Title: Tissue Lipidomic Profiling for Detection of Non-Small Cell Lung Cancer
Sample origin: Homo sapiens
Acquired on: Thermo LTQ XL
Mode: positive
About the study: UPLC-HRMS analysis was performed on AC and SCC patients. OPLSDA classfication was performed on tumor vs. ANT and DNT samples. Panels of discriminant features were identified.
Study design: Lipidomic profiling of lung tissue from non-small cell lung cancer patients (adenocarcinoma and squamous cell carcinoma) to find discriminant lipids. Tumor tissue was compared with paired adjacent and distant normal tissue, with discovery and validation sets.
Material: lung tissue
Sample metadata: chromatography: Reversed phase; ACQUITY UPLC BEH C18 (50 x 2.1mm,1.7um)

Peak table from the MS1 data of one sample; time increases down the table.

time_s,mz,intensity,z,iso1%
437,702.5872,6.9e5,-,-
437,356.3518,6.1e5,-,-
437,189.8902,5.9e5,-,-
437,173.1172,5.8e5,-,-
438,780.6331,1.3e6,-,-
438,892.5915,7.4e5,-,-
438,251.2002,5.7e5,-,-
439,807.6035,1.3e6,-,-
439,709.6449,8.0e5,-,-
440,102.0917,3.9e6,-,-
440,800.6084,1.8e6,-,-
440,261.2423,5.5e5,-,-
442,746.5099,4.8e6,1,51
442,856.5819,1.5e6,-,-
442,814.6087,1.0e6,-,-
442,340.3479,8.1e5,-,-
442,725.0694,7.7e5,-,-
443,364.2607,1.2e6,-,-
443,651.5671,7.3e5,-,-
443,739.6261,6.9e5,-,-
443,644.5322,5.3e5,-,-
444,502.2924,5.5e6,1,33
444,484.2818,3.5e6,-,-
444,744.6336,1.8e6,-,-
444,181.3799,7.6e5,-,-
445,860.6160,3.0e6,1,50
445,724.5811,2.9e6,-,-
445,181.1290,1.7e6,-,-
445,704.5217,1.0e6,1,59
445,723.9986,1.0e6,-,-
445,722.6458,4.8e5,-,-
447,813.6085,5.1e6,-,-
447,629.5497,4.3e6,1,56
447,674.5114,2.3e6,-,-
447,839.6258,1.4e6,-,-
447,724.4415,1.3e6,-,-
447,352.3207,6.6e5,-,-
448,361.2732,2.4e6,1,37
448,675.5141,1.8e6,-,-
448,665.5820,1.3e6,-,-
448,750.4719,1.3e6,-,-
448,296.2583,1.1e6,-,-
450,102.0917,4.1e6,-,-
450,906.6035,3.8e6,1,44
450,806.6044,1.7e6,-,-
450,641.5136,1.1e6,-,-
450,485.2856,1.0e6,-,-
450,266.2840,8.2e5,-,-
450,187.6329,6.4e5,-,-
450,284.3311,4.8e5,-,-
452,862.6291,3.7e6,-,-
452,214.1799,1.2e6,-,-
452,890.5803,9.8e5,-,-
453,609.5237,3.0e6,1,31
453,746.5327,2.4e6,-,-
453,149.0232,1.0e6,-,-
453,369.4283,9.1e5,-,-
453,406.3290,9.1e5,-,-
453,365.1053,8.3e5,-,-
453,659.5213,7.6e5,-,-
454,658.5404,2.1e6,1,45
454,730.5389,1.5e6,-,-
454,383.3305,1.0e6,-,-
455,453.3250,1.1e6,-,-
455,144.9821,1.0e6,-,-
455,312.3625,5.8e5,-,-
456,722.5289,4.7e6,-,-
456,685.4349,3.9e6,1,48
456,736.5429,3.9e6,1,64
456,707.4910,3.4e6,-,-
456,764.5757,3.1e6,1,70
456,784.5248,3.1e6,1,74
456,745.5063,2.4e6,-,-
456,608.3940,2.2e6,-,-
456,251.0465,1.9e6,-,-
456,102.1281,1.7e6,-,-
456,1046.7919,1.7e6,1,79
456,383.1403,1.3e6,-,-
456,551.3237,1.2e6,-,-
456,165.8609,9.6e5,-,-
456,270.3153,8.4e5,-,-
456,291.2163,8.4e5,-,-
457,607.3898,3.2e6,-,-
457,863.6328,2.0e6,-,-
457,738.6221,1.3e6,-,-
457,318.3003,1.2e6,-,-
457,152.0620,8.4e5,-,-
459,701.4085,1.9e6,-,-
459,144.1018,1.0e6,-,-
459,137.0457,9.4e5,-,-
460,777.5610,5.5e6,-,-
460,560.5004,3.4e6,1,51
460,233.0361,1.0e6,-,-
461,772.5245,3.3e6,1,38
462,735.1009,3.5e6,-,-
463,264.2681,5.7e6,1,25
464,762.5391,3.9e6,1,56
464,502.4981,3.4e6,1,38
464,734.0411,3.4e6,-,-
464,792.6221,2.5e6,-,-
464,1077.0337,1.4e6,-,-
467,735.1156,4.4e6,1,42
467,702.5354,2.9e6,-,-
468,783.6038,1.1e6,-,-
469,185.0572,3.1e6,-,-
470,159.0416,4.1e6,-,-
470,184.0776,1.3e6,-,-
471,140.0105,1.0e6,-,-
472,185.0765,3.2e6,-,-
472,761.1424,2.3e6,-,-
472,731.5404,1.5e6,-,-
475,761.0207,1.2e6,-,-
476,190.3941,2.2e6,-,-
476,341.3047,1.3e6,-,-
477,706.5733,3.6e6,-,-
477,763.5427,1.2e6,-,-
478,546.5245,4.5e6,1,34
478,730.5385,2.1e6,-,-
479,760.0096,3.2e6,-,-
481,707.5771,2.2e6,-,-
481,226.1200,1.8e6,-,-
482,798.5391,1.6e6,-,-
483,810.5202,2.7e6,-,-
483,772.6128,1.6e6,-,-
483,930.6067,1.3e6,-,-
483,202.8981,9.9e5,-,-
484,833.5839,1.9e6,-,-
484,202.6470,1.8e6,-,-
484,735.1024,1.4e6,-,-
484,887.5645,1.4e6,-,-
485,703.5445,1.2e6,-,-
486,560.5013,6.5e5,-,-
487,634.5390,3.0e6,-,-
487,906.6029,1.7e6,-,-
487,630.5524,1.5e6,-,-
487,746.5957,9.9e5,-,-
487,735.0242,8.0e5,-,-
489,565.5382,2.2e6,-,-
489,296.2582,1.2e6,-,-
489,122.1257,9.8e5,-,-
489,611.1844,9.3e5,-,-
490,832.5798,3.3e6,-,-
490,818.6026,3.0e6,-,-
490,655.5667,1.5e6,-,-
490,806.5663,1.4e6,-,-
490,760.4519,1.3e6,-,-
491,782.6039,5.5e6,1,35
491,728.5508,2.7e6,-,-
491,836.5456,2.1e6,-,-
491,274.2738,9.1e5,-,-
492,756.5855,1.5e6,-,-
492,799.6044,1.4e6,-,-
494,862.6285,2.4e6,-,-
496,819.6064,1.6e6,-,-
497,772.5232,1.3e6,-,-
497,635.5434,1.2e6,-,-
499,537.5354,4.0e6,1,44
499,818.6403,1.1e6,-,-
499,151.0613,7.1e5,-,-
501,787.5269,3.7e6,-,-
502,196.8980,2.0e6,-,-
502,824.5560,1.7e6,-,-
502,786.9981,1.2e6,-,-
504,502.2927,7.5e5,-,-
505,196.6473,4.5e6,-,-
506,786.4823,2.6e6,-,-
506,785.9857,1.6e6,-,-
506,905.5936,1.6e6,-,-
506,551.5032,1.4e6,-,-
507,767.5380,1.1e6,-,-
508,764.5573,2.5e6,1,76
508,788.1980,1.0e6,-,-
508,754.5680,9.6e5,-,-
508,383.3305,7.6e5,-,-
509,865.5809,2.8e6,1,58
509,688.5272,1.4e6,-,-
511,658.5403,2.8e6,-,-
512,577.5181,5.6e6,1,37
512,728.6019,3.5e6,1,51
512,796.5776,2.6e6,-,-
512,819.6052,1.0e6,-,-
512,118.0864,9.3e5,-,-
512,313.2733,8.8e5,-,-
512,119.1067,8.7e5,-,-
513,761.1583,8.9e5,-,-
513,665.5835,8.7e5,-,-
513,298.2741,8.2e5,-,-
515,764.5407,4.1e6,1,55
515,844.6520,2.0e6,-,-
515,659.5422,1.7e6,-,-
515,786.0133,1.2e6,-,-
515,192.1355,7.1e5,-,-
516,758.6018,1.7e6,1,70
517,707.5411,1.1e6,-,-
517,137.0457,1.0e6,-,-
518,406.3287,8.8e5,-,-
518,171.1490,6.8e5,-,-
519,684.5545,1.5e6,-,-
519,818.6388,1.3e6,-,-
519,660.5525,9.2e5,-,-
519,279.2317,9.0e5,-,-
521,327.0781,8.5e5,-,-
522,341.3047,1.0e6,-,-
523,550.6285,1.0e6,-,-
524,818.5782,1.6e6,-,-
524,806.5676,1.4e6,-,-
524,718.5077,1.0e6,-,-
524,197.6369,8.0e5,-,-
525,706.5936,1.7e6,-,-
525,863.6331,9.6e5,-,-
525,214.1800,8.2e5,-,-
525,787.1965,7.8e5,-,-
526,184.0687,8.2e5,-,-
526,226.1201,7.8e5,-,-
528,760.6424,2.2e6,-,-
528,780.6321,1.1e6,-,-
528,179.6408,8.0e5,-,-
529,723.5121,1.1e6,-,-
529,631.5650,1.1e6,-,-
529,183.8904,4.8e5,-,-
531,798.5382,9.0e5,-,-
532,579.5341,3.1e6,-,-
532,802.6278,2.8e6,1,58
532,291.2163,7.8e5,-,-
532,352.3207,7.5e5,-,-
533,590.5693,2.1e6,-,-
533,802.5730,1.1e6,1,51
534,722.5078,6.5e5,-,-
535,835.6668,2.1e6,-,-
535,786.5031,8.7e5,-,-
535,171.1490,7.8e5,-,-
535,136.0214,7.0e5,-,-
536,534.5240,5.7e6,1,31
536,714.5414,2.5e6,1,31
536,203.1512,7.0e5,-,-
536,765.5457,6.8e5,-,-
536,547.5270,5.2e5,-,-
538,589.5664,3.9e6,-,-
538,580.5380,1.3e6,-,-
538,759.6311,1.2e6,-,-
539,603.5330,4.7e6,-,-
539,785.6508,3.6e6,-,-
539,553.5379,3.5e6,1,22
539,804.5740,2.4e6,1,47
539,269.2109,1.1e6,-,-
540,914.6096,1.5e6,1,78
540,767.5397,8.8e5,-,-
540,702.5401,5.9e5,-,-
542,777.6461,1.7e6,-,-
542,611.5399,1.7e6,-,-
542,843.5924,1.2e6,-,-
542,522.5966,7.9e5,-,-
542,340.3482,6.2e5,-,-
543,279.1588,7.7e5,-,-
543,518.4931,6.5e5,-,-
544,825.6177,3.2e6,-,-
544,748.5275,1.6e6,-,-
544,808.6199,1.2e6,-,-
545,803.6628,2.6e6,-,-
545,604.5366,2.5e6,-,-
545,760.6761,1.0e6,-,-
545,270.3150,6.7e5,-,-
545,565.5381,6.3e5,-,-
545,286.2375,5.4e5,-,-
546,720.6421,2.1e6,-,-
546,778.6485,1.3e6,-,-
546,629.5485,9.7e5,-,-
546,761.1546,5.6e5,-,-
546,190.3942,5.0e5,-,-
548,826.6212,1.3e6,-,-
548,151.0613,8.7e5,-,-
548,578.5509,8.4e5,-,-
548,530.3240,7.9e5,-,-
548,173.1171,6.7e5,-,-
549,846.6348,1.5e6,-,-
549,707.5408,1.1e6,-,-
549,749.5323,1.1e6,-,-
549,119.1068,8.5e5,-,-
549,180.1448,7.5e5,-,-
549,665.5823,6.9e5,-,-
550,159.0416,1.7e6,-,-
551,771.6374,3.6e6,-,-
551,743.5745,2.2e6,-,-
551,798.5393,1.3e6,-,-
551,905.5928,9.3e5,-,-
552,790.6168,1.6e6,-,-
552,790.6344,1.2e6,-,-
552,724.6013,1.1e6,-,-
553,186.6487,9.3e5,-,-
553,369.4282,8.1e5,-,-
555,764.6397,3.5e6,-,-
555,746.6610,1.9e6,-,-
555,200.1643,1.1e6,-,-
555,632.5680,6.1e5,-,-
557,617.5129,1.7e6,-,-
557,804.6631,1.4e6,-,-
557,186.0437,9.2e5,-,-
558,746.6756,1.9e6,-,-
558,833.5846,1.2e6,-,-
558,819.6402,6.6e5,-,-
559,103.1121,4.2e6,-,-
559,764.5974,1.3e6,-,-
559,764.5557,1.1e6,1,75
559,128.0706,4.8e5,-,-
560,640.6235,1.1e6,-,-
560,740.5220,5.6e5,-,-
560,391.2835,5.6e5,-,-
561,818.6038,2.1e6,-,-
561,750.6180,1.3e6,-,-
561,625.5181,8.8e5,1,55
561,642.5811,4.7e5,-,-
562,643.5289,1.7e6,1,66
562,599.5025,1.3e6,-,-
562,739.6263,1.3e6,-,-
562,195.1227,5.9e5,-,-
564,742.5715,4.0e6,-,-
564,639.4951,1.7e6,-,-
564,655.4689,9.2e5,-,-
564,618.5166,8.8e5,-,-
564,261.2423,7.3e5,-,-
565,775.6316,2.0e6,-,-
565,721.5074,1.9e6,1,49
565,756.5801,1.8e6,-,-
565,662.5628,1.7e6,-,-
565,522.5158,8.8e5,-,-
565,717.5900,7.9e5,-,-
565,694.4950,7.8e5,-,-
565,631.5655,7.6e5,-,-
565,290.2687,4.8e5,-,-
566,130.1590,9.8e5,-,-
566,407.3321,8.6e5,-,-
566,890.6612,7.7e5,-,-
566,743.5416,6.3e5,-,-
566,496.5082,6.0e5,-,-
566,226.1200,5.9e5,-,-
567,122.0813,2.7e6,-,-
567,765.6432,2.2e6,-,-
567,781.5894,2.0e6,-,-
567,819.6058,1.3e6,-,-
567,786.5242,9.3e5,-,-
567,666.5135,8.2e5,-,-
567,336.3258,7.2e5,-,-
567,816.6239,6.4e5,-,-
567,312.3621,4.4e5,-,-
569,824.5563,1.2e6,1,58
569,640.4987,1.1e6,-,-
569,707.5407,1.1e6,-,-
569,807.5698,6.0e5,-,-
569,360.3622,5.7e5,-,-
569,155.1064,5.6e5,-,-
569,360.1496,5.5e5,-,-
569,610.1834,5.4e5,-,-
569,781.6330,4.7e5,-,-
569,314.2771,4.6e5,-,-
570,661.5588,5.6e6,-,-
570,738.6234,3.0e6,-,-
570,102.1281,2.0e6,-,-
570,812.6753,1.2e6,-,-
570,799.5436,8.9e5,-,-
570,398.2323,7.3e5,-,-
570,518.4928,5.4e5,-,-
571,797.5841,9.6e5,-,-
571,132.1019,6.1e5,-,-
571,146.1651,4.3e5,-,-
573,849.6552,4.1e6,-,-
573,279.1590,8.9e5,-,-
573,366.3728,7.2e5,-,-
573,779.6567,6.1e5,-,-
574,102.0917,4.6e6,-,-
574,103.1121,4.2e6,-,-
574,356.3519,7.5e5,-,-
574,524.5399,7.1e5,-,-
574,845.6555,5.9e5,-,-
574,776.6345,5.8e5,-,-
575,748.5283,1.2e6,-,-
575,862.6287,9.3e5,-,-
575,136.0867,3.6e5,-,-
576,732.5881,5.7e6,-,-
576,827.6634,4.0e6,1,57
576,850.6583,1.0e6,-,-
576,630.6176,7.0e5,-,-
576,868.6068,4.7e5,-,-
576,632.6332,4.3e5,-,-
577,774.5381,4.6e6,1,61
577,502.2924,3.2e6,1,35
577,188.1368,1.0e6,-,-
577,753.1205,6.5e5,-,-
577,631.5645,5.9e5,-,-
577,158.1539,4.9e5,-,-
578,865.6496,1.7e6,-,-
578,361.2734,1.5e6,-,-
578,801.6457,9.2e5,-,-
578,803.6260,6.7e5,-,-
578,104.1154,6.3e5,-,-
580,561.5240,3.0e6,1,42
580,686.5713,1.8e6,1,44
580,484.2820,1.7e6,1,46
580,429.3726,1.2e6,-,-
580,522.5161,7.5e5,-,-
580,284.3309,5.6e5,-,-
